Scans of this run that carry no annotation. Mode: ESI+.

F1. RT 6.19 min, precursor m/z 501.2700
STRONG at m/z 501.2718.
MEDIUM at m/z 171.0642,305.1398,142.0646,397.1903,112.0546,199.1036,112.0392,139.0678.
WEAK at m/z 95.0832,398.2175,127.0396,111.0447,127.0302,235.1080,378.1164,83.0188,289.1847,443.0653,84.0197,398.1878,267.1956.

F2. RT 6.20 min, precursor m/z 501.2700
STRONG at m/z 501.2682.
MEDIUM at m/z 305.1421,171.0672,325.1491,263.1097.
WEAK at m/z 397.2108,306.1480,142.0617,234.1135,83.0143,395.1898,324.1664,84.0197,385.3668,362.8506,291.1514,402.1961,338.1724,414.8594,199.0945,418.1337,155.0638.

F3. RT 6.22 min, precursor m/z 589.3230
STRONG at m/z 589.3201.
MEDIUM at m/z 127.0419,259.1178,287.1552.
WEAK at m/z 420.0827,155.0756,142.0641,536.7753,141.0582,260.1163,244.1251,388.1959,114.0886,206.1080,375.2133,156.0788,261.1335,549.3634,215.0973,239.9642,260.0670,376.1935.

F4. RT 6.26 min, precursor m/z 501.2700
STRONG at m/z 501.2709.
MEDIUM at m/z 396.1984.
WEAK at m/z 292.1343,171.0682,80.1069,111.0439,291.1481,199.1007,305.1463,98.0388,397.2084,259.1200,396.1797,306.1467,381.0946,379.1583,400.2002,83.0143,323.0445,142.0590,325.1702,112.0468.

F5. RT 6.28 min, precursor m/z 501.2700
STRONG at m/z 501.2697.
MEDIUM at m/z 142.0598,199.0999,171.0634,397.2008,263.1115,305.1401,425.8140,383.1901,181.0081,112.0547,383.0306.
WEAK at m/z 291.1293,258.1699,414.7872,121.1132,168.9811,83.0121,291.1484,67.0218,155.0733,68.0241.

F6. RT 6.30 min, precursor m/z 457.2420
STRONG at m/z 457.2420.
MEDIUM at m/z 353.1680,261.1135,364.8900,263.1071,352.1552,96.0948,254.2551,168.0647,197.0468,263.1217.
WEAK at m/z 309.1439,234.0975,254.1931,127.0441,185.1525,313.3032,119.0382,311.2632,228.0927,289.0630,364.9983.

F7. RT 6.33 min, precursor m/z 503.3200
STRONG at m/z 503.3270.
MEDIUM at m/z 485.3123,379.2495.
WEAK at m/z 442.3428,237.0913,441.3267,377.0811,401.1262,326.8141,388.0970,486.2093,459.3433,64.9035,201.0289,232.9791,254.1694,205.2009,351.2400,176.0177,429.7903,271.0876,441.0810.

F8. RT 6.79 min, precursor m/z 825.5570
STRONG at m/z 825.5656.
WEAK at m/z 670.1694,109.1076,708.4958,807.3162,446.2464,217.0761,311.1223,72.0514,502.5583,523.2876,235.1003,567.2968,511.1870.

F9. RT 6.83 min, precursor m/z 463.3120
STRONG at m/z 463.3091.
MEDIUM at m/z 377.2059,91.0524,105.0736,111.0477,268.1169,119.0852,338.1753.
WEAK at m/z 147.1203,156.0783,112.0543,199.0887,247.1594,337.1537,372.2243,221.1450,417.2640,129.0758,120.0951,235.1564,389.2029,95.0470.

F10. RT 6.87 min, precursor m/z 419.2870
STRONG at m/z 91.0574,419.2880.
MEDIUM at m/z 184.9552,121.0163,256.0235.
WEAK at m/z 171.0658,112.0511,380.0602,334.1805,333.1596,277.0247,116.0531,112.0359.

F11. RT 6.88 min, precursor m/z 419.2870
STRONG at m/z 91.0572,419.2831.
MEDIUM at m/z 184.9546,380.0651.
WEAK at m/z 193.0919,121.0180,92.0600,156.0641,112.0549,333.1772,256.0254,91.0826,186.9528,211.9663,181.1110,185.9568,361.2146.

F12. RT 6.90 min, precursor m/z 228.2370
STRONG at m/z 228.2363,116.1109,130.1284,100.0778.
MEDIUM at m/z 95.0907,127.0652,114.0931,72.0489,71.0543,100.9662,115.0561,196.1060.
WEAK at m/z 73.0539,102.0996,77.0432,100.1146,109.1116,145.0814.

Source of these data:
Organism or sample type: Bacillus velezensis and Rhizoctonia solani
MS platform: Xevo G2 Q-Tof
Preparation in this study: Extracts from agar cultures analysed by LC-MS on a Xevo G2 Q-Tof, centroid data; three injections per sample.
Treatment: co-culture with R. solani
Setting: co-culture zone, B. velezensis side
Study: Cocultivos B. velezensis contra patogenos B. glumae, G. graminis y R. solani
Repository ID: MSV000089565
